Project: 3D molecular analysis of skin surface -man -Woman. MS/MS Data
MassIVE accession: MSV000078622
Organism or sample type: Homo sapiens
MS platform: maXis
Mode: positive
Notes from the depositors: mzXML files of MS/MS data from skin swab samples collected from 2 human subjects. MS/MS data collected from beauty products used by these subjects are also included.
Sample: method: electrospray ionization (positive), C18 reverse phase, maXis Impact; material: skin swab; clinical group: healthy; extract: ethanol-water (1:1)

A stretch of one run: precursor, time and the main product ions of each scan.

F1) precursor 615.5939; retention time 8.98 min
1. 158.963 / 225
2. 226.951 / 239
3. 242.919 / 290
4. 271.940 / 275
5. 283.715 / 406
6. 352.042 / 268
7. 362.927 / 246
8. 406.977 / 210
9. 409.277 / 210
10. 412.354 / 297
11. 422.928 / 261
12. 437.876 / 239
13. 448.947 / 210
14. 451.370 / 333
15. 478.947 / 268
16. 484.135 / 319
17. 495.259 / 333
18. 506.190 / 225
19. 526.904 / 232
20. 536.775 / 239
21. 543.300 / 362
22. 549.202 / 246
23. 549.314 / 333
24. 580.365 / 225
25. 582.409 / 348
26. 582.902 / 420
27. 583.418 / 246
28. 584.385 / 377
29. 595.730 / 246
30. 612.378 / 384
31. 613.340 / 999
32. 613.390 / 355
33. 613.428 / 500
34. 613.534 / 297
35. 615.598 / 282

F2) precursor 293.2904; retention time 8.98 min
1. 100.076 / 103
2. 122.097 / 113
3. 140.104 / 105
4. 142.122 / 105
5. 158.967 / 192
6. 160.134 / 999
7. 160.210 / 53
8. 161.144 / 113
9. 161.164 / 110
10. 167.109 / 110
11. 209.925 / 91
12. 226.947 / 103
13. 238.904 / 57
14. 253.142 / 74
15. 273.214 / 134
16. 274.229 / 43
17. 291.135 / 117

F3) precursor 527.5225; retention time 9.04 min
1. 174.103 / 288
2. 215.129 / 310
3. 226.945 / 250
4. 257.188 / 318
5. 265.959 / 371
6. 272.317 / 235
7. 289.150 / 220
8. 290.946 / 265
9. 297.260 / 333
10. 325.991 / 235
11. 328.922 / 212
12. 331.178 / 393
13. 343.049 / 235
14. 390.849 / 257
15. 414.397 / 197
16. 418.144 / 273
17. 453.054 / 212
18. 453.160 / 174
19. 458.953 / 212
20. 463.410 / 303
21. 469.358 / 250
22. 480.773 / 280
23. 481.206 / 227
24. 483.329 / 250
25. 491.532 / 363
26. 517.382 / 235
27. 525.278 / 999
28. 525.826 / 363
29. 527.529 / 265

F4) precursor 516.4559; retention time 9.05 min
1. 135.000 / 423
2. 142.945 / 717
3. 163.112 / 371
4. 270.976 / 512
5. 271.002 / 384
6. 272.968 / 474
7. 280.292 / 692
8. 301.274 / 435
9. 303.107 / 461
10. 312.952 / 423
11. 314.990 / 512
12. 362.918 / 397
13. 378.898 / 576
14. 379.290 / 461
15. 379.996 / 384
16. 381.091 / 423
17. 484.551 / 666
18. 497.173 / 538
19. 503.257 / 461
20. 505.385 / 602
21. 513.239 / 435
22. 513.407 / 999
23. 514.353 / 653
24. 514.416 / 487
25. 514.471 / 435

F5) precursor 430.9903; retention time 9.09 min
1. 141.007 / 31
2. 141.959 / 85
3. 151.028 / 81
4. 158.968 / 104
5. 173.080 / 114
6. 191.142 / 97
7. 203.099 / 19
8. 226.951 / 999
9. 227.205 / 66
10. 228.960 / 83
11. 287.133 / 90
12. 294.924 / 64
13. 312.308 / 119
14. 320.862 / 102
15. 338.248 / 26
16. 362.923 / 88
17. 363.449 / 21
18. 423.959 / 43
19. 427.477 / 33
20. 428.218 / 50
21. 428.799 / 26
22. 429.240 / 50
23. 429.311 / 140
24. 429.356 / 93

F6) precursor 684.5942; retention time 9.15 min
1. 135.007 / 872
2. 226.941 / 808
3. 270.982 / 729
4. 297.269 / 571
5. 324.035 / 555
6. 330.258 / 586
7. 333.165 / 571
8. 347.786 / 666
9. 370.240 / 745
10. 373.175 / 602
11. 402.304 / 682
12. 412.858 / 571
13. 448.941 / 634
14. 514.975 / 824
15. 521.716 / 999
16. 532.733 / 666
17. 546.941 / 650
18. 591.398 / 713
19. 615.161 / 586
20. 629.738 / 777
21. 636.051 / 602
22. 637.341 / 840
23. 637.969 / 650
24. 654.323 / 666
25. 664.343 / 919
26. 680.474 / 602
27. 681.834 / 586
28. 681.871 / 951
29. 682.765 / 650
30. 682.931 / 618

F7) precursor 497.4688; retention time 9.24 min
1. 106.861 / 54
2. 207.785 / 84
3. 221.881 / 81
4. 226.946 / 140
5. 226.994 / 999
6. 227.993 / 178
7. 228.060 / 49
8. 229.122 / 89
9. 294.987 / 100
10. 326.376 / 113
11. 362.988 / 205
12. 369.656 / 135
13. 380.001 / 111
14. 380.859 / 32
15. 430.997 / 105
16. 432.001 / 89
17. 452.461 / 127
18. 455.381 / 73
19. 455.408 / 132
20. 459.026 / 92
21. 473.326 / 105
22. 475.480 / 100
23. 489.798 / 24
24. 494.301 / 70
25. 494.435 / 105
26. 495.327 / 130
27. 495.448 / 86
28. 497.470 / 716

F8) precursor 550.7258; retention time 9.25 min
1. 106.978 / 94
2. 118.993 / 74
3. 197.211 / 116
4. 222.827 / 129
5. 226.991 / 105
6. 236.990 / 91
7. 238.949 / 113
8. 265.032 / 140
9. 271.021 / 77
10. 275.208 / 113
11. 313.036 / 146
12. 330.003 / 107
13. 349.045 / 88
14. 372.973 / 96
15. 481.326 / 99
16. 485.435 / 99
17. 496.459 / 88
18. 503.315 / 85
19. 516.388 / 124
20. 516.971 / 102
21. 529.032 / 118
22. 541.000 / 80
23. 546.984 / 88
24. 547.491 / 209
25. 547.528 / 83
26. 547.948 / 143
27. 548.442 / 121
28. 548.716 / 88
29. 550.724 / 999

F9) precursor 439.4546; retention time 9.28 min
1. 135.000 / 275
2. 216.925 / 458
3. 233.235 / 258
4. 255.076 / 349
5. 275.158 / 250
6. 304.994 / 200
7. 319.015 / 374
8. 347.007 / 250
9. 365.245 / 258
10. 371.160 / 441
11. 398.279 / 291
12. 401.355 / 216
13. 425.431 / 383
14. 426.170 / 233
15. 429.838 / 141
16. 434.857 / 183
17. 435.941 / 191
18. 437.229 / 999
19. 437.288 / 333

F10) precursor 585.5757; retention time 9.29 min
1. 123.116 / 655
2. 134.999 / 378
3. 154.825 / 488
4. 178.997 / 444
5. 226.950 / 999
6. 243.937 / 433
7. 247.941 / 300
8. 256.228 / 378
9. 298.334 / 411
10. 311.925 / 366
11. 349.175 / 400
12. 362.940 / 355
13. 378.983 / 522
14. 383.876 / 411
15. 411.905 / 311
16. 417.306 / 566
17. 429.104 / 522
18. 447.913 / 322
19. 450.972 / 433
20. 451.991 / 344
21. 512.391 / 355
22. 515.124 / 544
23. 542.269 / 411
24. 550.526 / 366
25. 551.825 / 544
26. 553.926 / 444
27. 553.959 / 444
28. 559.344 / 389
29. 565.361 / 477
30. 582.460 / 455
31. 582.888 / 455
32. 583.306 / 444
33. 583.351 / 378

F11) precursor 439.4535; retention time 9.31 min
1. 86.904 / 323
2. 164.878 / 244
3. 171.070 / 341
4. 179.205 / 238
5. 231.104 / 274
6. 234.120 / 158
7. 262.255 / 165
8. 270.973 / 195
9. 296.344 / 207
10. 301.032 / 189
11. 331.066 / 213
12. 357.156 / 152
13. 358.007 / 384
14. 375.205 / 256
15. 377.939 / 262
16. 378.156 / 274
17. 382.308 / 335
18. 394.698 / 158
19. 398.006 / 232
20. 437.081 / 158
21. 437.235 / 999
22. 437.355 / 457
23. 437.472 / 152
24. 439.447 / 79

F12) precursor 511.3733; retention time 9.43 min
1. 112.977 / 251
2. 129.991 / 284
3. 142.939 / 999
4. 146.873 / 55
5. 158.963 / 158
6. 191.894 / 284
7. 226.951 / 246
8. 227.755 / 33
9. 242.928 / 300
10. 243.962 / 169
11. 270.980 / 437
12. 271.215 / 289
13. 271.711 / 273
14. 294.054 / 55
15. 305.983 / 180
16. 306.903 / 295
17. 307.977 / 153
18. 309.989 / 426
19. 336.823 / 229
20. 373.219 / 164
21. 374.096 / 131
22. 451.379 / 82
23. 469.332 / 120
24. 470.329 / 164
25. 471.693 / 136
26. 508.320 / 153
27. 508.409 / 289
28. 508.759 / 229
29. 509.294 / 257
30. 509.363 / 218
31. 509.469 / 55

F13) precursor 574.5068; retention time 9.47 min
1. 75.955 / 500
2. 129.988 / 562
3. 134.017 / 671
4. 164.918 / 953
5. 173.083 / 547
6. 202.895 / 734
7. 213.221 / 593
8. 217.048 / 562
9. 226.943 / 703
10. 226.971 / 609
11. 252.894 / 921
12. 319.193 / 562
13. 349.183 / 671
14. 371.153 / 749
15. 407.198 / 515
16. 436.980 / 843
17. 447.909 / 625
18. 482.428 / 593
19. 504.288 / 500
20. 504.932 / 718
21. 506.234 / 531
22. 507.282 / 609
23. 509.495 / 515
24. 533.322 / 812
25. 550.695 / 687
26. 558.845 / 500
27. 571.278 / 500
28. 571.309 / 781
29. 571.462 / 687
30. 571.915 / 656
31. 572.362 / 999
32. 572.690 / 687
33. 572.747 / 703

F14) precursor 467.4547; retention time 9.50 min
1. 84.887 / 493
2. 106.008 / 506
3. 129.982 / 567
4. 158.963 / 468
5. 226.954 / 999
6. 232.810 / 370
7. 265.960 / 641
8. 267.118 / 407
9. 269.873 / 481
10. 276.918 / 432
11. 329.236 / 530
12. 370.751 / 740
13. 397.240 / 407
14. 402.972 / 382
15. 408.371 / 506
16. 434.858 / 567
17. 453.974 / 210
18. 454.984 / 271
19. 464.293 / 555
20. 464.786 / 345
21. 465.155 / 493
22. 465.194 / 321
23. 465.251 / 530
24. 465.297 / 641
25. 465.357 / 321
26. 465.391 / 370

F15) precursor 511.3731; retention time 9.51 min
1. 78.045 / 232
2. 142.938 / 999
3. 144.930 / 304
4. 193.167 / 48
5. 226.945 / 400
6. 242.927 / 695
7. 243.114 / 136
8. 261.157 / 232
9. 269.174 / 240
10. 270.982 / 392
11. 301.986 / 256
12. 311.943 / 368
13. 331.160 / 208
14. 377.108 / 392
15. 378.341 / 272
16. 425.189 / 256
17. 425.899 / 360
18. 445.962 / 312
19. 453.804 / 296
20. 474.307 / 120
21. 508.270 / 344
22. 508.322 / 288
23. 508.588 / 431
24. 509.320 / 296
25. 509.414 / 232
26. 509.464 / 240
27. 509.585 / 344
28. 509.706 / 128

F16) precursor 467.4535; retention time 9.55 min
1. 84.868 / 507
2. 197.956 / 809
3. 243.933 / 238
4. 260.948 / 476
5. 265.960 / 999
6. 278.761 / 491
7. 329.087 / 587
8. 329.936 / 587
9. 357.964 / 428
10. 401.299 / 111
11. 401.757 / 412
12. 401.945 / 571
13. 465.209 / 587
14. 465.274 / 476
15. 467.453 / 745

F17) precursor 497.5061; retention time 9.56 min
1. 158.961 / 143
2. 171.158 / 165
3. 184.891 / 95
4. 191.976 / 137
5. 201.002 / 105
6. 209.772 / 115
7. 226.007 / 130
8. 226.887 / 92
9. 226.950 / 999
10. 227.949 / 153
11. 228.956 / 293
12. 240.144 / 134
13. 294.942 / 108
14. 301.114 / 115
15. 310.093 / 108
16. 320.873 / 118
17. 348.774 / 121
18. 362.402 / 115
19. 362.924 / 258
20. 364.884 / 108
21. 382.322 / 99
22. 399.444 / 159
23. 399.750 / 130
24. 439.358 / 118
25. 442.802 / 121
26. 444.924 / 108
27. 449.996 / 118
28. 463.276 / 140
29. 463.752 / 92
30. 466.309 / 118
31. 471.778 / 124
32. 490.314 / 124
33. 494.836 / 130
34. 495.244 / 127
35. 495.389 / 235
36. 497.505 / 194

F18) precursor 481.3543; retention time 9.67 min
1. 209.043 / 999
2. 282.137 / 606
3. 344.926 / 571
4. 356.930 / 785
5. 371.156 / 553
6. 371.942 / 464
7. 373.414 / 660
8. 413.270 / 535
9. 415.880 / 500
10. 435.218 / 428
11. 440.260 / 731
12. 445.314 / 981
13. 478.284 / 446
14. 479.155 / 695
15. 479.250 / 517
16. 479.843 / 196

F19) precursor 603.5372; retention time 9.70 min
1. 120.984 / 447
2. 129.990 / 364
3. 135.005 / 572
4. 158.967 / 375
5. 216.921 / 333
6. 218.919 / 406
7. 226.952 / 427
8. 248.137 / 468
9. 249.076 / 343
10. 253.961 / 468
11. 265.955 / 395
12. 276.930 / 385
13. 317.167 / 999
14. 319.135 / 416
15. 335.194 / 427
16. 364.894 / 375
17. 401.940 / 364
18. 430.912 / 364
19. 432.912 / 333
20. 468.227 / 479
21. 468.950 / 354
22. 494.154 / 375
23. 499.281 / 406
24. 581.364 / 416
25. 584.348 / 593
26. 600.316 / 541
27. 600.784 / 479
28. 601.262 / 406
29. 601.296 / 354
30. 601.333 / 354
31. 601.451 / 614
32. 601.489 / 427
33. 601.921 / 375

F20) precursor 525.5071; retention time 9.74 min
1. 95.052 / 222
2. 184.891 / 324
3. 226.950 / 316
4. 236.960 / 282
5. 254.872 / 256
6. 270.310 / 341
7. 320.858 / 256
8. 358.747 / 265
9. 359.705 / 376
10. 387.017 / 316
11. 392.943 / 435
12. 394.147 / 512
13. 409.335 / 282
14. 425.816 / 213
15. 441.797 / 205
16. 451.356 / 239
17. 459.347 / 205
18. 491.318 / 350
19. 503.063 / 444
20. 509.066 / 273
21. 509.875 / 179
22. 517.868 / 111
23. 521.311 / 120
24. 522.198 / 324
25. 522.293 / 145
26. 522.462 / 230
27. 522.594 / 205
28. 522.889 / 350
29. 523.258 / 341
30. 523.600 / 999

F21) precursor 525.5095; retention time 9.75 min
1. 129.986 / 714
2. 152.993 / 480
3. 184.889 / 584
4. 184.982 / 714
5. 270.320 / 999
6. 270.978 / 454
7. 284.918 / 817
8. 298.285 / 298
9. 298.347 / 454
10. 359.958 / 247
11. 392.698 / 454
12. 426.160 / 259
13. 439.161 / 662
14. 443.463 / 558
15. 451.364 / 519
16. 466.016 / 558
17. 471.427 / 454
18. 475.740 / 337
19. 477.861 / 558
20. 495.876 / 480
21. 498.379 / 324
22. 509.268 / 584
23. 518.203 / 311
24. 522.293 / 636
25. 522.591 / 805
26. 523.162 / 519
27. 523.303 / 571
28. 523.335 / 493
29. 523.408 / 389
30. 523.599 / 571

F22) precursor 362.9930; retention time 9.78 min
1. 90.984 / 101
2. 158.964 / 205
3. 161.160 / 42
4. 172.938 / 24
5. 204.171 / 77
6. 223.982 / 46
7. 225.934 / 42
8. 226.860 / 77
9. 226.950 / 999
10. 227.037 / 18
11. 227.950 / 86
12. 228.939 / 20
13. 246.757 / 22
14. 268.292 / 57
15. 294.937 / 35
16. 295.015 / 64
17. 323.977 / 48
18. 360.404 / 75
19. 360.997 / 125
20. 361.101 / 77
21. 361.157 / 92
22. 361.232 / 57
23. 361.273 / 29

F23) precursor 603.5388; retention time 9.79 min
1. 129.988 / 802
2. 134.998 / 660
3. 152.094 / 695
4. 158.963 / 999
5. 221.968 / 695
6. 252.871 / 678
7. 265.957 / 660
8. 268.970 / 874
9. 315.933 / 624
10. 329.249 / 678
11. 345.192 / 660
12. 359.166 / 588
13. 375.693 / 660
14. 381.318 / 606
15. 400.888 / 624
16. 401.940 / 749
17. 419.181 / 713
18. 430.904 / 731
19. 439.145 / 571
20. 463.176 / 695
21. 472.915 / 963
22. 499.895 / 785
23. 500.945 / 713
24. 503.603 / 820
25. 533.403 / 695
26. 535.984 / 767
27. 536.270 / 767
28. 537.911 / 767
29. 547.163 / 588
30. 566.121 / 571
31. 585.388 / 713
32. 586.944 / 660
33. 600.067 / 838
34. 601.359 / 749
35. 601.367 / 624
36. 601.436 / 749

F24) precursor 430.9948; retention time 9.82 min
1. 90.974 / 52
2. 149.090 / 57
3. 156.028 / 65
4. 158.965 / 144
5. 192.161 / 57
6. 226.951 / 999
7. 227.954 / 69
8. 228.958 / 57
9. 229.792 / 25
10. 236.244 / 22
11. 240.243 / 57
12. 293.988 / 60
13. 294.945 / 134
14. 295.936 / 65
15. 320.858 / 46
16. 359.800 / 35
17. 361.100 / 43
18. 362.133 / 51
19. 362.928 / 161
20. 365.287 / 57
21. 368.049 / 39
22. 386.927 / 33
23. 410.427 / 52
24. 415.267 / 71
25. 428.040 / 47
26. 428.304 / 41
27. 429.310 / 112

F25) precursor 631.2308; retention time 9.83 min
1. 90.976 / 537
2. 158.960 / 489
3. 182.893 / 289
4. 224.739 / 234
5. 226.951 / 606
6. 266.951 / 276
7. 306.956 / 234
8. 327.043 / 262
9. 343.696 / 289
10. 362.926 / 999
11. 385.284 / 213
12. 410.334 / 234
13. 423.941 / 276
14. 430.915 / 923
15. 453.404 / 282
16. 456.842 / 220
17. 458.371 / 296
18. 474.946 / 241
19. 486.912 / 234
20. 498.905 / 255
21. 531.405 / 227
22. 559.017 / 262
23. 560.840 / 289
24. 563.468 / 310
25. 566.882 / 317
26. 599.043 / 262
27. 610.052 / 276
28. 610.500 / 227
29. 613.389 / 400
30. 627.376 / 213
31. 627.482 / 303
32. 628.344 / 220
33. 629.302 / 344

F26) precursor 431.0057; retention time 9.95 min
1. 90.985 / 94
2. 118.074 / 74
3. 125.077 / 69
4. 135.094 / 49
5. 158.959 / 54
6. 206.080 / 89
7. 226.861 / 49
8. 226.950 / 999
9. 227.956 / 102
10. 228.952 / 56
11. 245.086 / 92
12. 252.873 / 67
13. 293.989 / 62
14. 294.934 / 100
15. 295.010 / 89
16. 301.789 / 25
17. 312.298 / 44
18. 361.139 / 28
19. 362.920 / 171
20. 371.825 / 56
21. 416.263 / 48
22. 428.346 / 74
23. 428.738 / 79
24. 429.092 / 39
25. 429.171 / 54
26. 429.228 / 76
27. 429.315 / 30

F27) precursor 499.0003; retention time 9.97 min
1. 103.944 / 98
2. 117.088 / 96
3. 121.033 / 80
4. 123.938 / 82
5. 158.959 / 155
6. 158.978 / 153
7. 168.988 / 84
8. 208.076 / 75
9. 226.952 / 999
10. 227.158 / 57
11. 227.949 / 164
12. 228.958 / 91
13. 256.950 / 84
14. 262.111 / 78
15. 275.103 / 94
16. 294.938 / 121
17. 294.990 / 103
18. 329.280 / 105
19. 348.162 / 78
20. 361.192 / 94
21. 362.926 / 278
22. 363.932 / 68
23. 364.931 / 94
24. 430.903 / 114
25. 437.326 / 68
26. 463.774 / 123
27. 467.286 / 121
28. 467.346 / 62
29. 480.464 / 78
30. 496.242 / 103
31. 496.286 / 66
32. 496.333 / 141
33. 496.401 / 100
34. 497.238 / 80
35. 497.319 / 94
36. 497.364 / 80

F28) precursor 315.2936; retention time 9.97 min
1. 175.949 / 152
2. 194.201 / 305
3. 194.778 / 423
4. 201.066 / 237
5. 213.196 / 457
6. 219.811 / 999
7. 224.047 / 457
8. 248.943 / 847
9. 293.853 / 728
10. 305.291 / 220
11. 312.239 / 660
12. 312.904 / 762
13. 313.181 / 847
14. 313.206 / 728

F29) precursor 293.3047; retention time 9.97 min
1. 75.074 / 145
2. 97.035 / 35
3. 105.073 / 172
4. 122.102 / 317
5. 158.965 / 270
6. 160.133 / 999
7. 161.141 / 223
8. 162.073 / 82
9. 226.948 / 341
10. 273.215 / 396
11. 274.210 / 90
12. 291.110 / 125

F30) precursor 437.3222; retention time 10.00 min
1. 301.049 / 585
2. 319.980 / 500
3. 320.866 / 457
4. 370.276 / 442
5. 401.695 / 400
6. 422.403 / 585
7. 434.214 / 542
8. 434.924 / 214
9. 435.219 / 999
10. 435.248 / 514
11. 435.767 / 200
12. 435.821 / 671

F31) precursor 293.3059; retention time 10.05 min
1. 122.901 / 190
2. 158.967 / 212
3. 160.134 / 999
4. 161.058 / 230
5. 161.137 / 137
6. 226.954 / 442
7. 267.235 / 155

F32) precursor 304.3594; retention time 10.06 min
1. 121.016 / 692
2. 141.058 / 999
3. 158.155 / 96
4. 244.939 / 749
5. 252.142 / 961
6. 302.121 / 730

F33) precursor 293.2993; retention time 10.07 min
1. 86.060 / 79
2. 140.008 / 154
3. 140.104 / 111
4. 141.110 / 92
5. 148.814 / 122
6. 158.964 / 165
7. 159.964 / 106
8. 160.060 / 165
9. 160.133 / 999
10. 161.806 / 30
11. 197.238 / 79
12. 220.022 / 95
13. 225.108 / 103
14. 226.952 / 138
15. 227.242 / 24
16. 231.240 / 73
17. 272.127 / 49
18. 273.208 / 97
19. 274.219 / 141
20. 274.842 / 81
21. 275.159 / 32
22. 276.295 / 32
23. 277.070 / 92
24. 291.180 / 89

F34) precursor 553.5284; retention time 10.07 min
1. 184.886 / 118
2. 197.971 / 99
3. 200.947 / 76
4. 218.117 / 95
5. 226.942 / 107
6. 230.937 / 109
7. 270.976 / 97
8. 282.278 / 83
9. 297.332 / 88
10. 298.283 / 92
11. 335.020 / 130
12. 348.009 / 97
13. 384.044 / 76
14. 385.258 / 102
15. 397.144 / 78
16. 415.920 / 76
17. 420.892 / 104
18. 432.730 / 73
19. 464.163 / 111
20. 467.379 / 76
21. 474.951 / 73
22. 488.882 / 76
23. 507.900 / 80
24. 522.434 / 78
25. 524.998 / 80
26. 544.941 / 73
27. 546.940 / 76
28. 547.243 / 83
29. 550.231 / 71
30. 550.626 / 999
31. 551.340 / 133
32. 551.629 / 722

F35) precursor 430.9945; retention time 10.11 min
1. 122.115 / 177
2. 152.930 / 213
3. 158.963 / 236
4. 207.040 / 186
5. 210.029 / 250
6. 226.951 / 999
7. 227.980 / 36
8. 228.952 / 195
9. 303.079 / 145
10. 304.043 / 213
11. 320.866 / 59
12. 362.925 / 136
13. 428.218 / 177
14. 428.275 / 213
15. 428.304 / 100
16. 429.322 / 200

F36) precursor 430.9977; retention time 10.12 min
1. 155.004 / 84
2. 158.961 / 239
3. 161.040 / 137
4. 161.811 / 26
5. 183.067 / 103
6. 188.869 / 158
7. 197.207 / 89
8. 225.060 / 39
9. 226.817 / 108
10. 226.912 / 92
11. 226.950 / 999
12. 227.932 / 42
13. 238.025 / 74
14. 275.155 / 116
15. 362.930 / 134
16. 363.930 / 82
17. 429.243 / 37
18. 429.309 / 84
19. 429.375 / 87

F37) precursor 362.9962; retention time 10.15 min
1. 90.992 / 147
2. 147.869 / 124
3. 158.978 / 999
4. 224.995 / 120
5. 226.975 / 263
6. 228.107 / 77
7. 343.350 / 143
8. 351.026 / 151
9. 361.149 / 151
10. 361.184 / 492
11. 361.222 / 174
